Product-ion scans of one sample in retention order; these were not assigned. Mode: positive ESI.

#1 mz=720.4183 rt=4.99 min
strong (>30%): 720.413
medium (5-30%): 100.113 621.307
weak (<5%): 83.087 184.073 185.075 465.344 466.349 509.180 702.555

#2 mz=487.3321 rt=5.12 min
strong (>30%): 319.147 375.204 431.277
medium (5-30%): 195.036 263.082 426.965 427.003 427.014 431.255 445.027

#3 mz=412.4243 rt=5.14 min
strong (>30%): 59.064 412.426
medium (5-30%): 87.045 175.132 195.036 293.002 310.980 377.232 395.267 395.384

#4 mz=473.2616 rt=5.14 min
strong (>30%): 473.266
medium (5-30%): 59.063 195.036 237.084 279.092 417.160
weak (<5%): 116.966 390.969 413.262 417.211

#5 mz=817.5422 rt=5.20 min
strong (>30%): 688.391 817.539
medium (5-30%): 163.111 219.173 576.270 632.331 744.450 757.535 800.514
weak (<5%): 713.484

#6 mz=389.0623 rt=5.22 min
strong (>30%): 195.036
medium (5-30%): 116.969 371.055 389.064
weak (<5%): 134.978 152.988

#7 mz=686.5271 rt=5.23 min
strong (>30%): 514.458 675.543
medium (5-30%): 184.074 638.450 645.299 676.545 686.535

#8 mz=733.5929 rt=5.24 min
strong (>30%): 184.073 675.540
medium (5-30%): 733.587

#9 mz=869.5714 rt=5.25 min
strong (>30%): 675.539
medium (5-30%): 184.074 869.572

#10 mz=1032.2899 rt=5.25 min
strong (>30%): 1032.284
medium (5-30%): 694.521 695.013
weak (<5%): 679.358 694.501 695.045 697.507 698.506 837.477 838.438

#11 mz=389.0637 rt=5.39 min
strong (>30%): 195.036
medium (5-30%): 116.968 371.055
weak (<5%): 134.979 389.065

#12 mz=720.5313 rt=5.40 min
strong (>30%): 720.533
medium (5-30%): 184.072 621.346 690.994
weak (<5%): 280.258 500.472 500.484 518.489 518.507 680.419

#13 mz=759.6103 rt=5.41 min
strong (>30%): 701.556
medium (5-30%): 184.073

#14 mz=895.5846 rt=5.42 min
strong (>30%): 701.554
medium (5-30%): 184.073 895.587

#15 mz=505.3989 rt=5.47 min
strong (>30%): 59.063 505.401
medium (5-30%): 391.334 444.984
weak (<5%): 195.033 408.362 445.384

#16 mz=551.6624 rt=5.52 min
strong (>30%): 551.656
medium (5-30%): 59.063 469.327
weak (<5%): 469.340

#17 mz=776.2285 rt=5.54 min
strong (>30%): 184.072 355.070 371.100 776.228
medium (5-30%): 281.052 341.017 429.087 445.120 503.108 741.197

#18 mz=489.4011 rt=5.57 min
strong (>30%): 489.401
medium (5-30%): 59.062 195.037 237.074 237.087 328.260 431.344 431.357
weak (<5%): 116.969 472.296

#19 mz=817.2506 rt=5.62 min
strong (>30%): 219.174 817.254
medium (5-30%): 59.063 179.107 220.176 470.228 576.278 632.330 800.509 800.541

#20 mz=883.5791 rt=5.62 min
strong (>30%): 689.552
medium (5-30%): 184.073 883.578

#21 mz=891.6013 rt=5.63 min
strong (>30%): 614.519
medium (5-30%): 613.518 874.546
weak (<5%): 327.286 328.294

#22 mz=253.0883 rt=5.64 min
strong (>30%): 59.063 116.968 195.036
medium (5-30%): 134.979 253.088
weak (<5%): 88.938 114.952 152.987

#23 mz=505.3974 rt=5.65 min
strong (>30%): 59.063 505.397
medium (5-30%): 195.043 444.993 470.373

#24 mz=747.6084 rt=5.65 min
strong (>30%): 184.073 689.554 747.599
medium (5-30%): 729.587
weak (<5%): 465.340 689.506 689.614 729.602

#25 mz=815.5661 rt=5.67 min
strong (>30%): 195.036 219.173 815.558
medium (5-30%): 116.971 184.073 233.185 742.438 757.536 757.563 798.530

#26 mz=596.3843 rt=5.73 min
strong (>30%): 439.200 495.262 551.330 596.386
medium (5-30%): 327.070 402.189
weak (<5%): 105.112 383.141

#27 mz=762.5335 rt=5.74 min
strong (>30%): 184.073 621.480
medium (5-30%): 704.521 704.581 745.411
weak (<5%): 186.081 201.163 337.291 547.458 621.526

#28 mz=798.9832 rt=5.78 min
strong (>30%): 184.074 740.553
medium (5-30%): 185.079 217.004 217.022 489.350 740.584
weak (<5%): 763.554

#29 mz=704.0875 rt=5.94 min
strong (>30%): 184.073
medium (5-30%): 185.076
weak (<5%): 86.098 125.000 685.558

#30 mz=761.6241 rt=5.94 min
strong (>30%): 703.572
medium (5-30%): 184.074 761.623

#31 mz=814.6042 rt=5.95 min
strong (>30%): 756.550
medium (5-30%): 184.073 814.601

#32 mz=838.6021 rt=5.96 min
strong (>30%): 780.550
medium (5-30%): 184.073 838.603

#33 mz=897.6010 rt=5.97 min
strong (>30%): 703.572
medium (5-30%): 184.073 897.595

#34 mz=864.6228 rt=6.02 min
strong (>30%): 806.566
medium (5-30%): 184.073 864.613

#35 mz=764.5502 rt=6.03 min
strong (>30%): 764.554
medium (5-30%): 184.073 623.500 706.533
weak (<5%): 337.275

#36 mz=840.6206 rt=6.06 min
strong (>30%): 782.566
medium (5-30%): 184.073

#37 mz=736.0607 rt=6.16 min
strong (>30%): 184.073 736.050
medium (5-30%): 185.080 186.081 520.502 546.517 594.463 610.286 706.517
weak (<5%): 187.087

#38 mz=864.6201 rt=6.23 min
strong (>30%): 806.564
medium (5-30%): 184.074 864.619

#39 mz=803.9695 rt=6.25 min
strong (>30%): 184.073 782.565 783.568
medium (5-30%): 185.076 784.572
weak (<5%): 621.486

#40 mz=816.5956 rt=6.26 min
strong (>30%): 816.586
medium (5-30%): 184.073 758.566 783.572 806.564 807.566 808.570 809.580
weak (<5%): 782.560 804.542

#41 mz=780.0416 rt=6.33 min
strong (>30%): 184.073 758.565 759.569 760.570
medium (5-30%): 185.076
weak (<5%): 597.480 721.477

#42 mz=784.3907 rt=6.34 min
strong (>30%): 184.073 185.076
medium (5-30%): 186.077 782.049
weak (<5%): 125.000

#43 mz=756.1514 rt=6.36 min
strong (>30%): 184.073
medium (5-30%): 185.077
weak (<5%): 125.002 753.600

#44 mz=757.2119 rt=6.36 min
strong (>30%): 184.073
medium (5-30%): 185.074 502.331
weak (<5%): 86.098

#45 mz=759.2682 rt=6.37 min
strong (>30%): 184.072
medium (5-30%): 125.000 185.075 757.130
weak (<5%): 86.098 184.961 496.335 497.338

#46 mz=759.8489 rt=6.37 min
strong (>30%): 184.073 185.075
medium (5-30%): 125.000 184.962 757.131
weak (<5%): 86.098 184.849 496.337 497.341 576.500

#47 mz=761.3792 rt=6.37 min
strong (>30%): 184.073 185.076
medium (5-30%): 186.077
weak (<5%): 125.000 187.080 759.130 759.565

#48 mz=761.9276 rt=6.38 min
strong (>30%): 184.073 185.076 186.077
weak (<5%): 125.000 187.081 759.134

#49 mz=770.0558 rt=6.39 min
strong (>30%): 580.535 581.536 758.563
medium (5-30%): 184.072 579.530 721.470 752.543 759.568 770.049
weak (<5%): 597.479

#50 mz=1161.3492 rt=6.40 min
strong (>30%): 758.562 782.564
medium (5-30%): 184.072 759.570 780.549 781.544 783.567 804.551 806.559 1161.337

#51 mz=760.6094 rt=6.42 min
strong (>30%): 184.073 185.076
medium (5-30%): 186.078 758.132
weak (<5%): 86.097 125.000

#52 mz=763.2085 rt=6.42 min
strong (>30%): 184.073 185.076 186.079
medium (5-30%): 187.081 188.084 498.346 748.576 749.587 759.564 760.578

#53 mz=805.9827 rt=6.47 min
strong (>30%): 184.073 784.578 785.582
medium (5-30%): 185.076 623.500 747.487 759.566 786.584
weak (<5%): 758.562 783.571

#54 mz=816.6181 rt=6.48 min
strong (>30%): 758.566
medium (5-30%): 184.073 816.612

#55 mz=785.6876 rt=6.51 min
strong (>30%): 184.073 185.075
medium (5-30%): 125.000 783.058
weak (<5%): 86.097 523.355

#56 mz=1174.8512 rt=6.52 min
strong (>30%): 758.563 782.564 784.580 785.583 806.565 808.580 1174.843
medium (5-30%): 759.568 780.540 807.567

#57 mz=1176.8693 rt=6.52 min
strong (>30%): 784.579 785.581
medium (5-30%): 184.071 758.563 759.569 786.586 808.581 809.582
weak (<5%): 760.570 810.592

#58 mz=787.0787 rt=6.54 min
strong (>30%): 184.074
medium (5-30%): 185.076 186.078
weak (<5%): 125.000 772.582 784.062 784.586

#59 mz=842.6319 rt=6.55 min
strong (>30%): 784.583
medium (5-30%): 184.073 842.635

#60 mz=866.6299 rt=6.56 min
strong (>30%): 808.583
medium (5-30%): 184.073 866.632

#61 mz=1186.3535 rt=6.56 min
strong (>30%): 758.570 784.581 785.586 806.566 808.581 1186.349
medium (5-30%): 184.073 780.540 796.588 830.562

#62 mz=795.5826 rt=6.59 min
strong (>30%): 184.073 579.533 784.579
medium (5-30%): 185.076 186.077 623.495 747.495 785.581 786.584 787.591

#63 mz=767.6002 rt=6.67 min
strong (>30%): 184.073 626.519
medium (5-30%): 185.076
weak (<5%): 125.000 526.329 527.330 625.517 765.110

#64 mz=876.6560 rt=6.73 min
strong (>30%): 818.601
medium (5-30%): 184.073 876.651

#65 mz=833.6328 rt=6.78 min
strong (>30%): 184.073 650.517 774.507
medium (5-30%): 185.074 649.507 734.572 760.593 773.482 773.522 775.608

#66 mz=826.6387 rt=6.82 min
strong (>30%): 768.586 826.633
medium (5-30%): 184.073

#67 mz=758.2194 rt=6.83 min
strong (>30%): 184.073
weak (<5%): 185.076

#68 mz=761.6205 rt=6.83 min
strong (>30%): 184.073 185.076
medium (5-30%): 125.000 759.141
weak (<5%): 86.098 496.336 497.342

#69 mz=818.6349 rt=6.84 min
strong (>30%): 184.073 760.582

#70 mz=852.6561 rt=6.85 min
strong (>30%): 794.602
medium (5-30%): 184.073 852.652

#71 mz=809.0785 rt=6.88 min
strong (>30%): 184.073
medium (5-30%): 185.076 625.515 673.515 760.582 761.582 782.565 783.561 809.075
weak (<5%): 798.513

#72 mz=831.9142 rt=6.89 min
strong (>30%): 184.072 810.595 811.600
medium (5-30%): 812.603
weak (<5%): 185.076 773.501 773.599

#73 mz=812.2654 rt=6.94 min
strong (>30%): 184.073
medium (5-30%): 185.076 186.078
weak (<5%): 125.000 809.994

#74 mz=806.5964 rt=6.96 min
strong (>30%): 184.073 786.597 806.587
weak (<5%): 651.530 784.582 787.605

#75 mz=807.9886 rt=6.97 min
strong (>30%): 184.073 786.598 787.601
medium (5-30%): 788.604
weak (<5%): 185.076

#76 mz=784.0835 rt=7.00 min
strong (>30%): 184.073
medium (5-30%): 185.076
weak (<5%): 125.000 761.589 762.581

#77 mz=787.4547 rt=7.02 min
strong (>30%): 184.073 185.075
medium (5-30%): 125.000 785.073
weak (<5%): 86.098 184.961 524.368 525.370

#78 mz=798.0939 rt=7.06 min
strong (>30%): 184.073 786.597 787.599
medium (5-30%): 185.076 625.510 626.517 749.504 750.506 788.609 798.084

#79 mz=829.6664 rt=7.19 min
strong (>30%): 829.671
medium (5-30%): 184.073 771.604 812.611
weak (<5%): 185.076 463.326 465.336 769.593 770.595 811.672

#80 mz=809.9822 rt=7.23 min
strong (>30%): 184.073
medium (5-30%): 626.524 750.509 787.597 788.602
weak (<5%): 786.598 789.605 791.642

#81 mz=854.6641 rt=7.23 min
strong (>30%): 796.614
medium (5-30%): 184.073

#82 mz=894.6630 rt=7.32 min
strong (>30%): 836.611
medium (5-30%): 184.074 894.661

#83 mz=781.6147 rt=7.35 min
strong (>30%): 781.605
medium (5-30%): 579.529 598.546 640.567 722.539
weak (<5%): 184.071 612.546 638.542 639.558 779.130

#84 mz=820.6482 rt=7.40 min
strong (>30%): 184.073 762.598

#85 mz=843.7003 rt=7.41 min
strong (>30%): 785.650
medium (5-30%): 184.072 843.700

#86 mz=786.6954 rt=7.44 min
strong (>30%): 184.073
medium (5-30%): 185.076 768.640 784.120
weak (<5%): 86.097 125.000

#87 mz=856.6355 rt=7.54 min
strong (>30%): 856.638
medium (5-30%): 184.073 798.628
weak (<5%): 796.637 797.619

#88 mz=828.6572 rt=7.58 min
strong (>30%): 184.073 770.603
medium (5-30%): 769.488
weak (<5%): 185.076 444.320 645.489 765.638 769.579 810.632 822.653

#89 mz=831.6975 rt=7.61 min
strong (>30%): 184.073 773.648 831.691

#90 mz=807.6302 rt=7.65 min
strong (>30%): 807.626
medium (5-30%): 184.073 624.564 748.561
weak (<5%): 185.077 447.283 624.597 666.595 749.616 805.050

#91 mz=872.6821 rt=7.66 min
strong (>30%): 814.628
medium (5-30%): 184.073

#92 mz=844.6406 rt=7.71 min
strong (>30%): 786.595
medium (5-30%): 184.073 785.539
weak (<5%): 182.190 661.553

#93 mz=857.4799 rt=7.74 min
strong (>30%): 195.036 799.659 857.479
medium (5-30%): 184.073
weak (<5%): 116.968

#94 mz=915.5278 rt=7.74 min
strong (>30%): 721.499
medium (5-30%): 195.036 253.088
weak (<5%): 59.063 857.482 857.638

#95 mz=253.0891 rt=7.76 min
strong (>30%): 59.063 116.969 195.037
medium (5-30%): 253.092
weak (<5%): 88.937 114.952 134.978 152.992

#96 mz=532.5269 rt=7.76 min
strong (>30%): 151.097 532.532
medium (5-30%): 89.061 515.353 515.510
weak (<5%): 195.033 319.286 333.302 403.234 515.423

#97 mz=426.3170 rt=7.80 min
strong (>30%): 426.321
medium (5-30%): 101.061 162.948 264.272 409.284 417.316
weak (<5%): 180.959 217.144 222.016 240.029

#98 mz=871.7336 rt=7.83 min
strong (>30%): 813.679
medium (5-30%): 184.073 871.734

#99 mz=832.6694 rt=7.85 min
strong (>30%): 774.630
medium (5-30%): 184.073
weak (<5%): 626.586 630.620 773.504

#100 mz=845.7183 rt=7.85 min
strong (>30%): 787.664
medium (5-30%): 184.073 845.715

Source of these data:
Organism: Homo sapiens
Study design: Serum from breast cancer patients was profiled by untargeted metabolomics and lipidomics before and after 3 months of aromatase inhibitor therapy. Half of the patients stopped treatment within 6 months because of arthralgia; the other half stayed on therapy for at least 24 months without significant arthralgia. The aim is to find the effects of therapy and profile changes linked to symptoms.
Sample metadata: treatment: before aromatase inhibitor therapy; method: positive mode; time: baseline; material: serum; clinical group: stopped therapy within 6 months due to arthralgia
Title: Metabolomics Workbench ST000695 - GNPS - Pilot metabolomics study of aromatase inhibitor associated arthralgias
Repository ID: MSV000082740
